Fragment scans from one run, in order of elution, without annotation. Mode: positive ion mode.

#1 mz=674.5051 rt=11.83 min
Tall, 30-100%: [639.5775]
Medium, 10-30%: [358.3074; 375.3347; 384.3242; 401.3520; 657.5895]
Short, 0-10%: [105.0705; 355.2890; 638.5783; 657.4505; 674.4985]

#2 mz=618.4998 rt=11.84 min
Tall, 30-100%: [201.1102; 334.2460; 600.4557; 601.3264]
Medium, 10-30%: [147.0658; 252.2736]
Short, 0-10%: [71.0883; 80.0463; 601.3498]

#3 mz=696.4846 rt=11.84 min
Tall, 30-100%: [678.5995]
Medium, 10-30%: [381.3846; 466.4644; 597.5261; 619.6125]
Short, 0-10%: [81.0697; 105.0685; 155.1436; 181.0867; 295.2357; 355.3640; 383.4029; 484.4599; 508.4429; 526.4233; 597.5101; 617.6337; 629.5521; 637.6111; 637.6756; 647.6404; 660.5858; 660.6125; 660.6714; 665.6454; 678.6808; 679.5789; 679.6249]

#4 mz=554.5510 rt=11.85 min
Tall, 30-100%: [298.2694; 536.5365; 554.5432]
Medium, 10-30%: [80.0490]
Short, 0-10%: [107.0525; 312.3248; 326.2849; 330.3354]

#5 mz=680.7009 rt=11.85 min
Tall, 30-100%: [381.3859; 621.6315; 645.6168; 663.6398]
Medium, 10-30%: [355.3777; 364.3598; 495.2660; 551.3609; 621.6024; 662.6261; 662.6741]
Short, 0-10%: [100.1123; 383.4003; 383.4205; 621.6811; 645.5745; 663.4779; 663.5911; 680.7077]

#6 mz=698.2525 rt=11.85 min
Tall, 30-100%: [207.0336; 221.0852; 281.0561; 618.5374; 618.5651; 662.6017; 663.6052; 680.5659; 680.6175]
Medium, 10-30%: [221.0701; 295.1051; 355.3669; 369.1315; 383.4233; 384.3310; 425.3479; 509.4966; 619.5121; 662.6296; 667.6155; 680.6444; 698.2573]
Short, 0-10%: [147.0648; 239.0954; 369.1167; 381.3683; 381.3849; 662.5887]

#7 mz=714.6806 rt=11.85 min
Tall, 30-100%: [384.3276; 386.3402; 403.3709; 414.3705; 415.3763; 669.6134; 696.6500]
Medium, 10-30%: [74.0991; 133.0685; 385.3201; 386.3772; 401.3650; 402.3588; 441.3229; 467.4622; 484.4644; 485.4777; 551.4936; 551.5128; 669.6392; 669.6680; 670.6224; 697.6472]
Short, 0-10%: [163.0772; 164.0828; 185.0874; 432.3942; 441.3140]

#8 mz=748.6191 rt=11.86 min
Tall, 30-100%: [667.5966; 703.6200]
Medium, 10-30%: [184.0711; 384.3215; 385.3317; 386.3298; 401.3495; 402.3550; 403.3582]
Short, 0-10%: [102.1257; 131.0862; 355.2924; 356.2937; 663.5834; 665.6034; 666.5760; 666.5983; 666.6168; 669.5950; 669.6135; 680.5621; 685.5939; 685.6198; 685.6443; 701.6110; 702.6040; 702.6328; 731.6883]

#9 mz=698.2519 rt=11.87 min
Tall, 30-100%: [207.0309; 221.0825; 281.0497; 295.0994; 369.1252; 509.4908; 618.5406; 644.5840; 680.6213]
Medium, 10-30%: [147.0674; 260.2379; 411.3017; 618.5168; 618.5842; 644.6163; 662.6221; 667.6328; 680.5717; 680.6011; 680.6450]
Short, 0-10%: [100.1194; 119.0844; 145.0625; 261.2106; 551.5009; 662.5786; 662.6052]

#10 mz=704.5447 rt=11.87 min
Tall, 30-100%: [704.5451]
Medium, 10-30%: [164.0931]
Short, 0-10%: [384.3214; 385.3244; 386.3358; 387.3423; 388.3470; 401.3426; 402.3508; 402.3770; 403.3583; 404.3711; 405.3725; 666.6219; 667.6075; 668.6031; 668.6461; 669.6171; 686.6228; 687.4887; 687.6307; 687.6484; 702.3230; 702.3530]

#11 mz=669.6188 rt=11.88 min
Tall, 30-100%: [386.3278; 386.3485; 403.3677; 651.6533]
Medium, 10-30%: [105.0707; 592.5642]

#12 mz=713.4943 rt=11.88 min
Tall, 30-100%: [466.4540; 484.4683; 668.6147; 695.6477]
Medium, 10-30%: [384.3214; 386.3456; 387.3461; 401.3517; 414.3716]
Short, 0-10%: [105.0697; 106.0762; 368.3375; 382.3789; 385.3262; 402.3734; 403.3684; 404.3810; 412.3680; 421.4456; 431.3949; 454.3567; 484.4323; 646.6264; 668.6569; 677.6350; 689.6079; 695.5930; 696.6159]

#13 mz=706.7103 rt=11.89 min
Tall, 30-100%: [164.0941; 647.6409]
Medium, 10-30%: [165.0960; 364.3623; 381.3694; 386.3425; 670.6100; 671.6173; 706.7062]
Short, 0-10%: [364.3367; 381.3876; 383.3980; 395.2011; 688.6460]

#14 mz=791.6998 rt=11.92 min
Tall, 30-100%: [666.5917; 723.6011; 791.6954]
Medium, 10-30%: [632.5471; 684.6405; 723.5717]
Short, 0-10%: [81.0700; 90.0901; 327.2758; 327.2912; 341.3094; 342.3122; 384.3092; 402.3365; 402.3583; 594.5496; 619.5821; 702.6260; 702.6447; 706.6321; 723.6282; 724.5753; 724.6266]

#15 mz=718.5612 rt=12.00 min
Tall, 30-100%: [384.3252; 401.3524; 665.5954; 701.6161]
Medium, 10-30%: [683.6051]
Short, 0-10%: [355.3010; 718.5609]

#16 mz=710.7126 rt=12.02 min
Tall, 30-100%: [647.6439; 665.6673]
Medium, 10-30%: [381.3798; 665.6378]
Short, 0-10%: [100.1132; 366.3828; 381.4031; 383.3885; 383.4077; 412.3480; 647.6141; 665.7144; 674.6693; 692.6170]

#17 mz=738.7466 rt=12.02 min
Tall, 30-100%: [353.1409; 383.4126; 647.6141; 647.6406; 661.6282; 665.6364; 665.6556; 679.6127]
Medium, 10-30%: [100.1172; 195.0311; 381.3798; 439.3302; 665.6907; 675.7152]
Short, 0-10%: [74.0967; 97.0998; 643.5820; 675.6620]

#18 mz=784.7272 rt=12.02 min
Tall, 30-100%: [667.6099; 685.6061; 784.7374]
Medium, 10-30%: [384.3231; 386.3425; 685.6475; 739.3235]
Short, 0-10%: [100.1137; 386.3546]

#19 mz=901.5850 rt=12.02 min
Tall, 30-100%: [591.2570; 623.2780; 869.5350; 869.5750]
Medium, 10-30%: [515.2312; 559.2248; 563.2603; 591.2051; 591.2374; 604.5289; 622.2757; 623.3061; 667.5999; 667.6163]

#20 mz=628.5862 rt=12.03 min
Tall, 30-100%: [610.5768; 628.5826]
Medium, 10-30%: [264.2655; 282.2820; 592.5566]
Short, 0-10%: [60.0449; 185.1201; 254.2423; 256.2627; 268.2556; 270.2785; 272.2617; 300.2932; 310.3036; 328.3253; 338.3382; 355.2924; 356.0675; 370.3320; 380.3346; 409.3747; 467.4071; 530.4595; 592.5833]

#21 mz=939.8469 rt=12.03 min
Tall, 30-100%: [639.5821; 939.8477]
Medium, 10-30%: [358.3074; 384.3252; 401.3536; 921.8386]
Short, 0-10%: [375.3317; 375.3509; 665.5787; 683.6127]

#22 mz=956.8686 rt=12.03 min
Tall, 30-100%: [639.5756; 939.8416]
Medium, 10-30%: [358.3107; 384.3251; 401.3585; 921.8418]
Short, 0-10%: [375.3330; 665.5859; 936.8492]

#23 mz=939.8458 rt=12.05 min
Tall, 30-100%: [639.5826; 939.8480]
Medium, 10-30%: [358.3111; 375.3355; 384.3255; 401.3535; 921.8329]

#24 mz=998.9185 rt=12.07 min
Tall, 30-100%: [639.5778; 939.8461; 998.9177]
Medium, 10-30%: [358.3104; 375.3355; 401.3511; 921.8211]
Short, 0-10%: [384.3250; 663.6025; 665.5995; 669.6171; 921.8619; 940.8345; 940.8622; 981.8621]

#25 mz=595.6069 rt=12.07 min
Tall, 30-100%: [577.5739]
Medium, 10-30%: [339.3484]
Short, 0-10%: [256.2629; 321.3307; 338.3508; 353.3705; 559.5442; 559.5818]

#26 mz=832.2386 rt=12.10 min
Tall, 30-100%: [355.0700; 723.5959; 832.2353]
Medium, 10-30%: [221.0833; 281.0502; 429.0875; 503.1071]
Short, 0-10%: [73.0484; 147.0636; 207.0323; 267.0011; 295.1045; 326.9629; 341.0172; 400.9923; 415.0372; 489.0584; 577.0872; 577.1215; 724.6161; 815.2446]

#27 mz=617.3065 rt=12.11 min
Tall, 30-100%: [557.2435; 617.3029]
Medium, 10-30%: [89.0589; 310.3024; 600.4164]
Short, 0-10%: [133.0889; 307.3239]

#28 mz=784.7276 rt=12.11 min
Tall, 30-100%: [401.3593; 667.6042; 667.6225; 739.5948; 784.7213]
Medium, 10-30%: [384.3317; 384.3490; 386.3416; 388.3551; 403.3655; 667.6469; 685.6021; 685.6232; 739.5549; 784.7365]
Short, 0-10%: [100.1103; 105.0699; 386.3231; 557.2552; 667.5839; 668.6085]

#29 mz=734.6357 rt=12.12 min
Tall, 30-100%: [399.3331; 417.3346; 663.5688; 667.5995; 681.5898; 699.6014; 717.5983; 717.6284; 734.6296]
Medium, 10-30%: [372.3203; 384.3354; 401.3430; 403.3503; 681.6475; 717.3429; 717.6683]
Short, 0-10%: [105.0718; 173.0808; 382.3123; 382.3275; 384.3172; 400.3400; 671.6365; 699.6264; 717.4822; 717.5453]

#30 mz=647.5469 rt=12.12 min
Tall, 30-100%: [360.3255; 381.3850; 444.4137; 647.5480]
Medium, 10-30%: [366.3753; 402.3658; 444.4412]
Short, 0-10%: [94.0645; 257.1300; 381.2816; 402.3858; 550.5656]

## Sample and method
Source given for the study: unidentified soil organisms
Instrument: TripleTOF 5600
Sample: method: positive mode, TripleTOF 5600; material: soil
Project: Nitrogen deposition soil samples
